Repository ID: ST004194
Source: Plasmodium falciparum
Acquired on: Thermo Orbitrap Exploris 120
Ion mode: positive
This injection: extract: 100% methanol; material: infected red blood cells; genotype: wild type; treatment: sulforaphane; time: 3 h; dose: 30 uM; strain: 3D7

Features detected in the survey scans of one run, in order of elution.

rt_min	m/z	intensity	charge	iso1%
11.47	732.554	3.1e5	-	-
11.47	760.313	3.0e5	-	-
11.49	169.058	1.1e6	-	-
11.49	147.083	5.9e5	-	-
11.49	257.150	5.5e5	-	-
11.49	276.119	4.2e5	-	-
11.49	436.158	2.9e5	-	-
11.50	148.073	2.1e6	-	-
11.50	147.073	1.7e6	-	-
11.50	471.113	5.0e5	-	-
11.50	400.244	3.7e5	-	-
11.50	508.109	3.5e5	-	-
11.50	291.093	3.0e5	-	-
11.50	84.081	2.8e5	-	-
11.50	172.097	2.5e5	-	-
11.52	75.613	1.2e6	-	-
11.52	194.085	4.2e5	-	-
11.52	393.311	4.0e5	-	-
11.52	319.272	3.3e5	-	-
11.52	526.373	3.1e5	-	-
11.52	566.427	3.0e5	-	-
11.52	469.339	2.8e5	-	-
11.52	684.582	2.8e5	-	-
11.52	297.242	2.8e5	-	-
11.52	293.098	2.8e5	-	-
11.52	493.095	2.5e5	-	-
11.52	147.085	2.5e5	-	-
11.53	325.043	1.5e6	-	-
11.53	608.089	8.2e5	1	29
11.53	290.097	6.3e5	-	-
11.53	246.110	2.7e5	-	-
11.53	435.333	2.4e5	-	-
11.55	532.199	1.6e6	1	29
11.55	398.827	9.0e5	2	31
11.55	255.134	7.5e5	-	-
11.55	679.481	4.2e5	-	-
11.55	268.086	3.9e5	-	-
11.55	340.249	3.4e5	-	-
11.55	272.172	3.1e5	-	-
11.55	171.100	3.0e5	-	-
11.55	74.024	3.0e5	-	-
11.55	147.089	2.9e5	-	-
11.55	347.025	2.6e5	-	-
11.55	199.108	2.5e5	-	-
11.56	239.139	1.4e6	1	15
11.58	396.090	2.9e5	-	-
11.59	398.325	1.8e6	-	-
11.59	458.080	4.1e5	-	-
11.59	116.034	3.9e5	-	-
11.59	499.181	3.1e5	-	-
11.59	243.170	2.7e5	-	-
11.61	418.205	1.4e6	1	21
11.61	88.039	7.7e5	-	-
11.61	341.193	4.5e5	-	-
11.61	497.337	3.9e5	-	-
11.61	241.155	3.9e5	-	-
11.61	340.272	3.6e5	-	-
11.61	229.182	3.6e5	-	-
11.61	100.076	3.3e5	-	-
11.61	810.601	2.8e5	-	-
11.61	698.526	2.5e5	-	-
11.62	263.053	1.5e6	-	-
11.62	184.069	6.6e5	-	-
11.62	265.886	5.9e5	-	-
11.62	285.035	5.7e5	-	-
11.62	205.082	5.0e5	-	-
11.62	855.350	3.4e5	-	-
11.62	343.296	3.2e5	-	-
11.64	457.169	8.9e5	1	27
11.64	315.159	4.1e5	-	-
11.64	211.084	4.0e5	-	-
11.64	227.168	4.0e5	-	-
11.64	423.183	3.5e5	-	-
11.64	443.163	2.7e5	-	-
11.64	259.025	2.5e5	-	-
11.65	212.089	6.8e5	-	-
11.65	390.198	6.3e5	-	-
11.65	214.099	6.2e5	-	-
11.65	679.473	5.7e5	-	-
11.65	395.106	3.2e5	-	-
11.65	333.151	3.1e5	-	-
11.65	391.157	2.9e5	-	-
11.65	288.083	2.9e5	-	-
11.67	349.054	9.3e5	-	-
11.67	461.199	5.6e5	-	-
11.67	212.089	5.1e5	-	-
11.67	248.160	4.3e5	-	-
11.67	420.147	4.0e5	-	-
11.67	651.146	2.9e5	-	-
11.67	412.797	2.8e5	-	-
11.67	260.053	2.7e5	-	-
11.67	697.212	2.6e5	-	-
11.68	203.114	5.5e5	-	-
11.68	231.089	5.4e5	-	-
11.68	149.128	3.3e5	-	-
11.68	330.073	2.6e5	-	-
11.70	166.089	2.7e6	1	8
11.70	74.096	2.0e6	-	-
11.70	87.044	1.8e6	-	-
11.70	86.060	1.8e6	-	-
11.70	276.196	1.3e6	-	-
11.70	245.186	4.2e5	-	-
11.70	257.153	3.6e5	-	-
11.70	340.241	2.8e5	-	-
11.70	228.207	2.7e5	-	-
11.70	283.019	2.5e5	-	-
11.71	87.055	1.1e6	-	-
11.71	112.087	7.5e5	-	-
11.71	216.063	7.4e5	-	-
11.71	128.071	7.2e5	-	-
11.71	231.092	6.5e5	-	-
11.71	231.090	5.8e5	-	-
11.71	340.249	4.6e5	2	68
11.71	760.758	3.5e5	-	-
11.71	359.156	3.4e5	-	-
11.71	855.475	3.2e5	-	-
11.71	375.240	3.0e5	-	-
11.73	155.043	9.7e5	-	-
11.73	414.164	9.5e5	-	-
11.73	413.289	7.7e5	-	-
11.73	232.095	7.1e5	-	-
11.73	146.081	3.0e5	-	-
11.74	341.764	1.3e6	2	21
11.74	349.767	6.4e5	-	-
11.74	177.025	4.7e5	-	-
11.74	253.079	4.3e5	-	-
11.74	74.060	2.9e5	-	-
11.74	213.178	2.9e5	-	-
11.76	453.364	8.5e5	-	-
11.76	95.060	6.9e5	-	-
11.76	212.102	4.5e5	-	-
11.76	227.183	3.8e5	-	-
11.76	309.129	3.5e5	-	-
11.76	331.111	3.1e5	-	-
11.76	195.123	3.0e5	-	-
11.76	226.180	2.9e5	-	-
11.76	343.307	2.4e5	-	-
11.77	340.272	5.8e5	-	-
11.79	213.048	4.9e5	-	-
11.79	358.122	3.0e5	-	-
11.79	231.107	2.9e5	-	-
11.80	191.066	1.1e6	-	-
11.80	616.177	9.4e5	-	-
11.80	367.165	5.9e5	-	-
11.80	429.112	4.7e5	-	-
11.80	145.097	4.6e5	-	-
11.80	413.790	4.6e5	-	-
11.80	292.114	2.6e5	-	-
11.80	341.218	2.4e5	-	-
11.82	340.273	6.2e5	-	-
11.83	724.570	1.9e6	1	44
11.83	272.233	6.1e5	-	-
11.83	347.167	4.1e5	-	-
11.83	213.095	2.9e5	-	-
11.85	235.092	1.2e6	-	-
11.85	760.646	3.4e5	-	-
11.87	432.307	9.3e5	1	23
11.87	418.291	8.6e5	-	-
11.87	283.046	8.2e5	-	-
11.87	353.114	3.4e5	-	-
11.87	279.093	3.2e5	-	-
11.87	451.094	2.6e5	-	-
11.88	453.360	9.2e5	-	-
11.88	410.769	3.2e5	-	-
11.88	475.873	3.1e5	-	-
11.88	684.683	3.0e5	-	-
11.88	446.047	2.7e5	-	-
11.90	227.677	9.0e5	-	-
11.90	454.848	3.1e5	-	-
11.91	324.059	1.4e6	-	-
11.91	349.265	1.3e6	-	-
11.91	305.027	7.1e5	-	-
11.91	327.009	5.6e5	-	-
11.91	617.180	4.2e5	-	-
11.91	348.257	3.3e5	-	-
11.91	718.538	2.8e5	-	-
11.91	472.357	2.6e5	-	-
11.91	340.774	2.5e5	-	-
11.91	193.134	2.4e5	-	-
11.93	166.089	2.4e6	-	-
11.93	72.044	6.3e5	-	-
11.93	158.165	4.2e5	-	-
11.93	453.370	3.9e5	-	-
11.93	346.041	2.9e5	-	-
11.93	276.728	2.7e5	-	-
11.94	453.327	8.3e5	-	-
11.94	684.583	3.8e5	-	-
11.94	229.182	3.3e5	-	-
11.94	275.171	3.1e5	-	-
11.94	760.759	2.7e5	-	-
11.96	164.008	7.9e5	-	-
11.96	340.249	5.1e5	-	-
11.96	348.991	2.5e5	-	-
11.97	445.165	1.6e6	1	14
11.97	610.233	1.2e6	1	32
11.97	250.051	6.5e5	-	-
11.97	185.990	6.2e5	-	-
11.97	782.568	4.6e5	1	66
11.97	128.953	4.0e5	-	-
11.97	207.972	4.0e5	-	-
